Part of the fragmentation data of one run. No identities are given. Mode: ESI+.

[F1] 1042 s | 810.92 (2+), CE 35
strong (>30%): 736.38 680.08 736.99
medium (5-30%): 1164.55 788.13 666.06 722.60 1165.57 793.59 1221.55 1065.46 728.01 681.04 1222.57

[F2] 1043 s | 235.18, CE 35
strong (>30%): 86.10

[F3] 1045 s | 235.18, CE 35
strong (>30%): 86.09

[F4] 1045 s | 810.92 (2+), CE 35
strong (>30%): 736.35 737.00 679.82 680.44
medium (5-30%): 788.17 1164.51 722.58 666.05 1165.54 1065.47 793.63 1221.51 994.42 727.65

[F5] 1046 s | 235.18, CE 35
strong (>30%): 86.09

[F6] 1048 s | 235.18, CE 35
strong (>30%): 86.10

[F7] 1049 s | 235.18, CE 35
strong (>30%): 86.09

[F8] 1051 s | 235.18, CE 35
strong (>30%): 86.11

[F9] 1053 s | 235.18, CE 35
strong (>30%): 86.07

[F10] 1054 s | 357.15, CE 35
strong (>30%): 203.05
medium (5-30%): 195.20 177.19 201.07 327.27 339.30
weak (<5%): 185.13 237.07 297.26

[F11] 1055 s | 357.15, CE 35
strong (>30%): 203.04
medium (5-30%): 195.07 339.08 177.05 201.05 327.31
weak (<5%): 237.24 185.11

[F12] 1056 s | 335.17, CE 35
strong (>30%): 317.15 173.01 137.12 155.06 305.24
medium (5-30%): 287.11 289.21 203.10 304.48 119.21 326.11 261.30 109.23 299.26

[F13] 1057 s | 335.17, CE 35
strong (>30%): 173.06 317.16 154.99 137.14
medium (5-30%): 289.19 305.23 287.15 326.22 119.17 203.11 260.94 235.09 263.36 245.21

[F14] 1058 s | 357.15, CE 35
strong (>30%): 203.07
medium (5-30%): 195.14 327.27 201.08 339.19 177.14
weak (<5%): 185.18 237.19

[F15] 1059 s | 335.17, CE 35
strong (>30%): 173.07 137.18 154.98 316.94
medium (5-30%): 119.16 109.16 305.09
weak (<5%): 299.14 289.17 125.12 203.13 263.26 287.15

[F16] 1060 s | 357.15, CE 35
strong (>30%): 203.14 195.20
medium (5-30%): 327.25 339.16 201.06 177.11
weak (<5%): 185.17 237.27 178.95 289.01 297.20

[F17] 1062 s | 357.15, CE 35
strong (>30%): 203.08
medium (5-30%): 195.20 339.09 327.19 201.08 177.15 237.12
weak (<5%): 348.31 185.00 179.11 278.98

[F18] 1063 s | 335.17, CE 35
strong (>30%): 173.02 155.07 317.03 137.14
medium (5-30%): 289.19 304.98 119.17 203.03 326.04 299.06 109.12
weak (<5%): 287.16 263.00 125.04

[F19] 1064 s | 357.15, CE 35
strong (>30%): 203.13 339.20 195.11
medium (5-30%): 327.21 201.20 177.18 185.19 237.19
weak (<5%): 289.12 348.27

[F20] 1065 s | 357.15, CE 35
strong (>30%): 203.02 339.14 195.19 327.18
medium (5-30%): 201.11 237.22 177.13 348.11 185.06 289.24
weak (<5%): 311.24 267.15 309.19

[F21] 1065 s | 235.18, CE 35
strong (>30%): 86.09

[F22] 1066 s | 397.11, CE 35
strong (>30%): 217.03 379.11 203.06 235.05
medium (5-30%): 353.15 185.12 191.07
weak (<5%): 349.18

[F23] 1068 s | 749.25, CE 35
strong (>30%): 373.08 374.14 375.12 731.22
medium (5-30%): 611.27 355.12 356.18 703.25 569.11 730.23 357.14
weak (<5%): 713.77 377.21 693.41

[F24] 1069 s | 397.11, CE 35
strong (>30%): 217.09 379.19 203.16 235.05
medium (5-30%): 353.16 185.14 191.15
weak (<5%): 349.14

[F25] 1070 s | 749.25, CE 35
strong (>30%): 373.14 375.35 374.36
medium (5-30%): 731.30 611.23 355.11 703.35 325.32 713.31 633.39 670.32 587.05 688.78 430.56

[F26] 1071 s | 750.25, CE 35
strong (>30%): 374.90 357.04 536.57
medium (5-30%): 731.01 568.94 374.19 373.29 586.21 518.69 732.10 712.90 339.15 356.35 537.41

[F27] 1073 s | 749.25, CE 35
strong (>30%): 731.39 373.03 374.61
medium (5-30%): 611.39 737.24 634.45 557.15 494.98 375.25 262.10 633.17 569.26 628.03 721.03

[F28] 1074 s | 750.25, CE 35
strong (>30%): 374.14 536.77 374.96 586.55 731.77 518.65 705.25 356.93 375.86 611.45 712.96 568.70 338.93
medium (5-30%): 324.88

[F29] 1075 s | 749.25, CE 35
strong (>30%): 731.34 608.08 374.19 611.20 733.36 356.96
medium (5-30%): 519.13 704.23 712.93 305.11 568.94 491.27 501.53 365.20

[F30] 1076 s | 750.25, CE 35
strong (>30%): 374.79 357.00
medium (5-30%): 731.05 536.49 373.91 325.05 586.45 568.76 518.67 339.08 732.22 538.14 569.68 712.62

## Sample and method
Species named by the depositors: Eucommia ulmoides
Instrument: LTQ-FT (Thermo Fisher Scientific)
Sample: isolate: KDRI2022_SE33_EU0001; organism: Eucommia ulmoides; tissue: leaf
Title: Eucommia ulmoides leaf metabolite analysis
